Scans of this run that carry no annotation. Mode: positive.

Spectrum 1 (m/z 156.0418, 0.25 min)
68.050 5
95.061 100
96.067 7
109.076 79
110.084 39
111.057 4
111.089 6
137.070 22
138.078 3

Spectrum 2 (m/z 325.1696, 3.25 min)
91.053 8
124.076 14
136.076 46
164.071 100
165.072 7
176.074 6
182.080 14
307.154 6
323.146 11
323.187 10

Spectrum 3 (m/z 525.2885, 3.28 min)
147.045 7
279.127 4
281.132 5
283.145 4
295.111 4
296.126 4
301.115 4
317.119 6
489.133 5
525.289 100

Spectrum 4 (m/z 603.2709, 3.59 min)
147.045 5
227.058 18
245.072 46
246.075 5
263.082 67
264.087 7
369.066 6
415.164 100
415.222 6
416.169 27

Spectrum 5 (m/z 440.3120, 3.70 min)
196.133 28
214.143 25
227.176 85
228.179 18
251.129 8
267.106 8
355.072 8
437.255 11
438.263 9
440.313 100

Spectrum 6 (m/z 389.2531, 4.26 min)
85.064 4
95.049 5
123.080 3
133.101 6
151.115 4
313.167 3
315.061 3
329.098 4
389.252 100

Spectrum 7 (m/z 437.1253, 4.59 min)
133.103 4
279.064 15
280.071 10
307.097 9
323.053 5
333.113 29
334.113 5
351.125 4
395.109 4
437.125 100

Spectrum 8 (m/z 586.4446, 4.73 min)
142.121 24
244.240 10
286.250 11
508.416 41
509.420 15
526.426 36
527.428 12
583.458 26
584.461 11
586.447 100

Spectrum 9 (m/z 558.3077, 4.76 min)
123.085 6
149.097 6
158.064 6
174.072 6
181.086 13
187.123 100
188.125 6
223.091 7
311.191 7
555.097 6

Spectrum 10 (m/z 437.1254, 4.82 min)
215.069 4
279.067 22
280.070 7
307.092 4
323.058 5
333.114 28
334.120 4
395.116 7
396.116 3
437.125 100

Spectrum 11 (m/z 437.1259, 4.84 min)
119.087 6
133.100 5
279.065 21
280.072 12
323.059 8
324.062 5
333.116 27
334.118 16
395.115 13
437.124 100

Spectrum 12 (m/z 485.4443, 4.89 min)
121.102 7
147.114 8
157.102 7
159.119 8
185.136 8
362.341 13
380.356 10
398.361 14
404.363 12
485.444 100

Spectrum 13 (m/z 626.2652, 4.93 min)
260.113 6
351.086 5
456.994 4
508.414 3
540.010 5
541.012 11
559.021 4
622.030 5
623.036 100
624.037 29

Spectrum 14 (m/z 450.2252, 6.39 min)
109.102 12
279.068 49
280.073 15
313.273 16
331.222 10
333.114 37
334.113 9
351.130 13
393.135 100
409.200 8

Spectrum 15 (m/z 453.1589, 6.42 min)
278.060 10
279.067 61
280.073 31
313.277 45
314.281 12
333.114 40
334.120 10
393.138 100
394.140 24
453.160 40

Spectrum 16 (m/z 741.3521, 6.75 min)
123.042 3
137.097 3
237.111 3
339.145 3
411.216 3
421.234 5
453.232 2
621.399 5
739.508 4
741.355 100

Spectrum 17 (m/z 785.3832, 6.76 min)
335.222 2
367.169 3
385.173 3
411.219 3
453.232 3
685.461 3
783.489 4
785.382 100

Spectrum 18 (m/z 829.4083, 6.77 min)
195.103 3
197.082 3
253.103 4
411.214 3
727.460 4
729.475 4
829.405 100

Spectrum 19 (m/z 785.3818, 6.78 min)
123.043 2
133.087 3
181.085 2
211.144 2
247.210 3
370.230 2
425.221 2
554.370 2
783.532 2
785.382 100

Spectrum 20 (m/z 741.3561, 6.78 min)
137.058 3
221.115 3
237.113 3
253.104 3
291.235 4
421.237 4
439.124 3
705.436 5
739.510 3
741.354 100

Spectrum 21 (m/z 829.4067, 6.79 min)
133.084 2
193.087 2
291.240 2
367.215 2
829.408 100

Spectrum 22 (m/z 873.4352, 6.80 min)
89.061 3
133.087 3
135.120 3
456.305 2
533.264 3
772.501 3
873.434 100

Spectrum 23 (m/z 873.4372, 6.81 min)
147.078 2
247.209 2
267.170 2
291.230 2
367.173 2
773.536 2
774.504 3
873.435 100

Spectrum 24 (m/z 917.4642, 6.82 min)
89.060 3
123.043 4
291.233 5
411.237 3
917.461 100

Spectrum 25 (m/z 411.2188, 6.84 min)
107.085 7
121.062 6
123.081 8
135.118 6
137.061 7
147.118 10
237.112 10
253.196 6
409.296 6
411.218 100

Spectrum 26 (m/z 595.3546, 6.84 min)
89.060 9
133.089 8
144.079 9
149.097 7
551.339 9
566.000 7
566.336 10
593.346 11
593.687 8
595.352 100

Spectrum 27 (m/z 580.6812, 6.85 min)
133.089 9
286.044 7
287.058 13
407.204 7
451.235 7
529.320 18
561.246 10
578.670 12
579.005 9
580.677 100

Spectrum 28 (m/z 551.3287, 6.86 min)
89.062 10
407.207 10
495.272 10
521.979 9
523.276 29
524.250 9
524.276 10
525.290 15
549.326 11
551.327 100

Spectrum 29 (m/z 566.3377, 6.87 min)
89.061 8
133.087 15
177.113 9
407.202 13
507.296 6
536.650 9
536.992 6
563.998 13
564.334 17
566.336 100

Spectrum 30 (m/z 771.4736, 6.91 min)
133.087 4
177.113 3
247.205 3
339.138 2
451.228 2
705.420 3
727.441 5
728.934 2
769.481 2
771.470 100

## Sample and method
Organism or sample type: Ceratotherium simum simum
Mass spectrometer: maXis
Preparation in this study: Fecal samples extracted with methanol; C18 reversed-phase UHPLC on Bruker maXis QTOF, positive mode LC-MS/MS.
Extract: methanol
Material: feces
Method: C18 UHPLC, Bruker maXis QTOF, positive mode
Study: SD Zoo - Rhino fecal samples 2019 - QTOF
